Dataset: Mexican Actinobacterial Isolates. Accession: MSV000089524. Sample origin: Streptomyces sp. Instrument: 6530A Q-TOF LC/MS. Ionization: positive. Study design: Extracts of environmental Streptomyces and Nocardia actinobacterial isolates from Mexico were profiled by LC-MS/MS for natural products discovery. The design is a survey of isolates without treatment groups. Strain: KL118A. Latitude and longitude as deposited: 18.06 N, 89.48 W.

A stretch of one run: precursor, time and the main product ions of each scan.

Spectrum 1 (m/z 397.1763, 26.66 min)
Peak	ProductMz	RelativeIntensity
1	259.096	100
2	244.071	92
3	247.059	50
4	233.084	44
5	298.072	40
6	229.037	37
7	231.102	33
8	337.130	28
9	287.096	26
10	105.063	26
11	295.107	24
12	270.086	22
13	212.080	21
14	93.072	21
15	55.054	20
16	56.058	20
17	241.081	18
18	219.064	18

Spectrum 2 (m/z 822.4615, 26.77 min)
Peak	ProductMz	RelativeIntensity
1	804.449	100
2	786.446	82
3	822.457	64
4	501.318	30
5	461.287	22
6	675.400	14
7	656.398	12
8	710.416	11
9	728.443	10
10	479.289	9
11	657.391	8
12	483.306	8
13	591.402	8
14	754.388	8
15	768.427	7
16	693.410	6
17	786.932	6
18	385.227	6

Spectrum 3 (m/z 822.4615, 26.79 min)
Peak	ProductMz	RelativeIntensity
1	804.452	100
2	786.443	76
3	501.317	53
4	822.452	40
5	768.419	36
6	479.309	22
7	405.251	18
8	657.385	18
9	768.727	16
10	483.314	16
11	680.419	15
12	184.171	11
13	507.307	10
14	497.211	9
15	658.279	9
16	345.203	8
17	710.432	8
18	461.278	8

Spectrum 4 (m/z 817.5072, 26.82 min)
Peak	ProductMz	RelativeIntensity
1	236.096	100
2	125.094	52
3	123.077	49
4	139.107	49
5	125.054	48
6	127.077	43
7	261.181	40
8	329.254	38
9	102.054	37
10	148.062	36
11	174.043	35
12	107.083	33
13	214.067	33
14	254.103	31
15	109.100	31
16	179.139	28
17	84.044	25
18	203.103	22

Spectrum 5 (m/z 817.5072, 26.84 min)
Peak	ProductMz	RelativeIntensity
1	139.107	100
2	107.087	85
3	149.095	80
4	279.193	73
5	69.069	72
6	167.104	65
7	125.054	57
8	254.097	56
9	97.068	45
10	201.167	44
11	710.445	37
12	272.112	35
13	148.060	34
14	383.265	34
15	123.077	33
16	395.246	32
17	125.101	28
18	147.082	28

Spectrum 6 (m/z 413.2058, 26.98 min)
Peak	ProductMz	RelativeIntensity
1	357.213	100
2	259.110	46
3	219.060	28
4	161.063	26
5	287.088	24
6	192.047	23
7	196.001	22
8	221.084	22
9	273.111	22
10	275.096	22
11	313.101	22
12	57.066	17
13	261.093	17
14	247.087	17
15	274.120	16
16	243.060	16
17	232.067	15
18	301.095	13

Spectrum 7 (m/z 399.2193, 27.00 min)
Peak	ProductMz	RelativeIntensity
1	81.069	100
2	107.081	84
3	317.095	64
4	261.077	61
5	273.107	51
6	151.108	50
7	231.068	48
8	275.087	40
9	289.104	34
10	241.085	32
11	269.080	22
12	221.045	22
13	284.073	21
14	157.056	20
15	247.092	19
16	235.057	18
17	289.059	11
18	313.976	10

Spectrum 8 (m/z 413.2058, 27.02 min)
Peak	ProductMz	RelativeIntensity
1	273.109	100
2	258.093	83
3	357.201	45
4	109.101	40
5	275.088	37
6	243.103	37
7	123.079	35
8	218.053	30
9	229.083	26
10	245.081	26
11	175.071	23
12	257.097	19
13	271.096	19
14	287.085	18
15	261.109	17
16	273.752	16
17	285.077	16
18	55.051	15

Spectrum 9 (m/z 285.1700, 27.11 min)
Peak	ProductMz	RelativeIntensity
1	121.011	100
2	69.030	17

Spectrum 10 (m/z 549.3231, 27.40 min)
Peak	ProductMz	RelativeIntensity
1	134.097	100
2	160.074	37
3	105.068	22
4	269.169	6
5	117.071	5
6	91.049	4
7	281.166	4

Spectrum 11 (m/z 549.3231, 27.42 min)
Peak	ProductMz	RelativeIntensity
1	134.095	100
2	160.075	40
3	105.069	12
4	142.064	7
5	91.055	4

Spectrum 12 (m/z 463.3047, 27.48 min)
Peak	ProductMz	RelativeIntensity
1	463.310	100
2	337.148	18
3	353.098	13
4	111.040	8
5	199.089	8
6	112.046	8

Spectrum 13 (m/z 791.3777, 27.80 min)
Peak	ProductMz	RelativeIntensity
1	407.179	100
2	57.069	25
3	277.099	6
4	89.058	4

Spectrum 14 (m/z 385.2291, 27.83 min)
Peak	ProductMz	RelativeIntensity
1	261.075	100
2	275.088	99
3	247.095	74
4	69.069	36
5	231.062	24
6	232.073	17
7	289.112	12
8	301.102	9
9	315.129	9
10	303.121	9
11	187.072	8
12	233.079	7
13	215.067	7
14	287.131	6
15	189.095	5
16	188.043	5
17	55.054	4
18	191.096	4

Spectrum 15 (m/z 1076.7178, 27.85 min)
Peak	ProductMz	RelativeIntensity
1	551.503	100
2	97.098	74
3	69.066	58
4	85.097	52
5	81.067	46
6	550.489	43
7	268.265	35
8	299.260	33
9	237.238	31
10	313.280	20
11	67.057	19
12	275.088	18
13	315.127	16
14	71.083	15
15	113.128	11
16	261.062	10
17	179.173	8
18	207.203	8

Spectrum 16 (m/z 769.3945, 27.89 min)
Peak	ProductMz	RelativeIntensity
1	275.090	100
2	247.094	54
3	385.201	52
4	299.080	38
5	315.124	31
6	215.063	28
7	231.068	15
8	289.112	10
9	380.339	10
10	97.096	9
11	301.116	7
12	386.003	7
13	247.036	7
14	249.159	6
15	261.068	6
16	621.363	6
17	315.270	5
18	386.358	4

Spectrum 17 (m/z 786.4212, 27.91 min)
Peak	ProductMz	RelativeIntensity
1	184.072	100
2	275.091	81
3	261.075	41
4	385.203	19
5	247.090	18
6	86.094	16
7	303.121	15
8	69.072	14
9	317.137	11
10	125.001	10
11	287.084	8
12	329.142	8
13	232.068	7
14	301.114	7
15	231.066	6
16	98.982	5
17	315.162	5
18	79.051	4

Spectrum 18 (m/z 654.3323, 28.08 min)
Peak	ProductMz	RelativeIntensity
1	181.022	100
2	147.118	49
3	174.024	40
4	105.067	28
5	174.063	25
6	189.123	22
7	542.176	19
8	57.068	15
9	230.080	12
10	369.176	9
11	282.133	8
12	227.055	6

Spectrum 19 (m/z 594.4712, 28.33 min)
Peak	ProductMz	RelativeIntensity
1	205.131	100
2	352.297	87
3	326.315	42
4	269.247	12
5	473.402	10
6	268.131	8
7	313.096	7
8	309.294	6
9	359.212	4

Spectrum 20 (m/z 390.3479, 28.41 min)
Peak	ProductMz	RelativeIntensity
1	243.274	100
2	373.313	89
3	226.250	60
4	269.250	19
5	114.051	12
6	373.678	10
7	269.927	4

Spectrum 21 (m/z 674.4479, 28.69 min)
Peak	ProductMz	RelativeIntensity
1	149.094	100
2	107.087	59
3	133.102	42
4	125.096	41
5	137.089	30
6	247.167	30
7	411.285	30
8	567.374	26
9	189.128	25
10	57.031	23
11	389.276	21
12	585.362	19
13	287.204	19
14	185.136	18
15	517.326	18
16	227.182	17
17	303.188	17
18	123.078	16

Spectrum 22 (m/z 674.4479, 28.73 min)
Peak	ProductMz	RelativeIntensity
1	149.092	100
2	125.095	75
3	265.176	63
4	167.101	61
5	205.157	44
6	107.083	36
7	229.161	31
8	127.080	26
9	287.197	23
10	411.276	23
11	345.233	22
12	123.082	22
13	171.102	19
14	143.074	19
15	69.033	18
16	207.133	17
17	119.081	17
18	163.110	16

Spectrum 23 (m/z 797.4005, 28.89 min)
Peak	ProductMz	RelativeIntensity
1	215.970	100
2	372.093	82
3	125.957	74
4	70.064	73
5	344.057	50
6	196.040	49
7	389.230	49
8	370.040	47
9	327.045	47
10	346.036	47
11	460.091	46
12	590.273	45
13	288.059	44
14	268.015	43
15	316.059	42
16	361.061	42
17	409.098	40
18	403.232	38

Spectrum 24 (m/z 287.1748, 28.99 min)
Peak	ProductMz	RelativeIntensity
1	105.066	100
2	130.067	22

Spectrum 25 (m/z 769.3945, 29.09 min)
Peak	ProductMz	RelativeIntensity
1	275.090	100
2	69.065	39
3	329.141	33
4	261.072	32
5	111.115	25
6	247.100	23
7	97.097	21
8	317.136	18
9	345.172	16
10	385.205	11
11	617.326	9
12	289.113	9
13	287.162	9
14	93.025	9
15	537.145	8
16	269.106	7
17	385.252	7
18	636.683	6

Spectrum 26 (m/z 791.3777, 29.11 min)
Peak	ProductMz	RelativeIntensity
1	407.179	100
2	201.095	28
3	177.162	23
4	95.084	19
5	408.251	17
6	258.274	14
7	408.682	5

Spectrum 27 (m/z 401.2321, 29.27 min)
Peak	ProductMz	RelativeIntensity
1	262.078	100
2	319.155	94
3	291.124	77
4	257.072	55
5	260.096	55
6	277.104	43
7	313.132	28
8	302.157	27
9	286.116	25
10	246.083	16
11	330.156	14
12	370.211	11
13	340.205	7
14	276.251	5

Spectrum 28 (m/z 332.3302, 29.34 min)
Peak	ProductMz	RelativeIntensity
1	240.259	100
2	91.048	70
3	241.259	24
4	259.077	12

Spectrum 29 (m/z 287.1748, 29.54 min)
Peak	ProductMz	RelativeIntensity
1	105.071	100
2	122.092	32
3	148.077	15
4	65.802	14

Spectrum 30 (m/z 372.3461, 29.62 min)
Peak	ProductMz	RelativeIntensity
1	283.261	100
2	84.076	22
3	101.818	5

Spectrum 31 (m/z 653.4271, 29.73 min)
Peak	ProductMz	RelativeIntensity
1	107.081	100
2	125.095	91
3	235.127	52
4	270.278	36
5	171.120	29
6	176.197	10
7	267.158	9
8	119.091	7
9	205.118	5
10	161.096	5

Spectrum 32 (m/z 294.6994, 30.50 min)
Peak	ProductMz	RelativeIntensity
1	173.089	100
2	53.037	84
3	158.106	80
4	192.121	57
5	145.102	46
6	174.098	42
7	222.137	32
8	91.051	24
9	278.161	23
10	263.176	23
11	135.119	21
12	196.128	21
13	162.109	16
14	264.132	11
15	160.130	6
16	188.108	5
17	223.107	5
18	266.168	5

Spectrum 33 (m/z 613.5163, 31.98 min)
Peak	ProductMz	RelativeIntensity
1	115.084	100
2	70.064	90
3	102.095	17
4	114.061	11

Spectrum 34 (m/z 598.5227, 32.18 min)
Peak	ProductMz	RelativeIntensity
1	70.065	100
2	115.088	98
3	98.074	71
4	252.243	22
5	276.909	12
6	324.283	7
7	115.939	5

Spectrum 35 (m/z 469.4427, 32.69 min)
Peak	ProductMz	RelativeIntensity
1	57.072	100
2	83.083	30
3	128.107	30
4	311.301	22
5	117.060	4

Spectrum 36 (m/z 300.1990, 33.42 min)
Peak	ProductMz	RelativeIntensity
1	92.549	100
2	202.106	30
3	104.392	12

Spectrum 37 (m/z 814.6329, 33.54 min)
Peak	ProductMz	RelativeIntensity
1	159.076	100
2	115.084	39
3	458.653	12
4	109.097	11
5	309.366	10
6	353.318	9
7	480.557	6

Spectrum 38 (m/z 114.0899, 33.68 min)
Peak	ProductMz	RelativeIntensity
1	114.090	100
2	58.031	12
3	60.046	11

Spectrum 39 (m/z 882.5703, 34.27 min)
Peak	ProductMz	RelativeIntensity
1	216.121	100
2	102.092	51
3	184.171	50
4	166.159	49
5	128.101	35
6	202.098	29
7	385.269	28
8	581.375	27
9	123.116	23
10	185.176	22
11	615.261	19
12	227.144	17
13	302.205	16
14	115.043	16
15	782.498	13
16	285.181	12
17	416.227	11
18	367.265	11

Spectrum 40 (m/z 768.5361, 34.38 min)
Peak	ProductMz	RelativeIntensity
1	84.083	100
2	102.090	70
3	184.170	68
4	123.117	40
5	202.106	34
6	768.537	32
7	285.184	32
8	703.301	23
9	62.057	15
10	245.142	9
11	467.349	8
12	311.198	8
13	385.266	7
14	470.154	7
15	324.226	6
16	548.157	4

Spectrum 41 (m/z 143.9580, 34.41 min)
Peak	ProductMz	RelativeIntensity
1	98.961	100
2	99.967	28
3	69.031	27
4	61.926	22
5	100.074	17
6	74.933	7

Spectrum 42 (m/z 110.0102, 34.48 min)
Peak	ProductMz	RelativeIntensity
1	68.994	100
2	66.019	23
3	110.013	8
4	67.926	5
5	91.924	5

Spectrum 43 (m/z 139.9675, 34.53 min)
Peak	ProductMz	RelativeIntensity
1	95.971	100
2	95.085	36
3	100.917	13
4	71.930	9
5	57.934	8

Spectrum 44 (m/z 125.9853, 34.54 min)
Peak	ProductMz	RelativeIntensity
1	84.958	100
2	81.936	17
3	98.959	11
4	85.032	6

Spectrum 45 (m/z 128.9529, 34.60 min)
Peak	ProductMz	RelativeIntensity
1	55.934	100
2	88.075	52
3	72.080	44
4	97.286	15

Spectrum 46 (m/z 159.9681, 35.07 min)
Peak	ProductMz	RelativeIntensity
1	97.967	100
2	56.941	53
3	72.935	39
4	113.939	31
5	100.925	23
6	74.954	11
7	113.969	8
8	141.953	8
9	91.057	6
10	68.925	5

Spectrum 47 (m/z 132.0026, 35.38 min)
Peak	ProductMz	RelativeIntensity
1	72.937	100
2	113.967	26
3	75.695	4

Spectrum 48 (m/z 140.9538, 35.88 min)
Peak	ProductMz	RelativeIntensity
1	100.071	100
2	95.083	76
3	72.935	49
4	113.962	35
5	81.933	13

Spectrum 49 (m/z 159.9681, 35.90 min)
Peak	ProductMz	RelativeIntensity
1	97.969	100
2	56.941	26
3	113.099	17
4	100.929	11

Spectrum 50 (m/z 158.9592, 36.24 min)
Peak	ProductMz	RelativeIntensity
1	72.933	100
2	69.071	69
3	128.949	50
4	108.956	46

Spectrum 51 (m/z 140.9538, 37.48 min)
Peak	ProductMz	RelativeIntensity
1	99.040	100
2	72.935	55
3	114.459	15
4	56.937	7

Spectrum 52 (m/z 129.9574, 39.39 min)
Peak	ProductMz	RelativeIntensity
1	88.930	100
2	56.935	14
3	71.927	10

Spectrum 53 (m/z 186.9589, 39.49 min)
Peak	ProductMz	RelativeIntensity
1	100.931	100
2	60.466	20
3	141.091	12
4	169.154	5
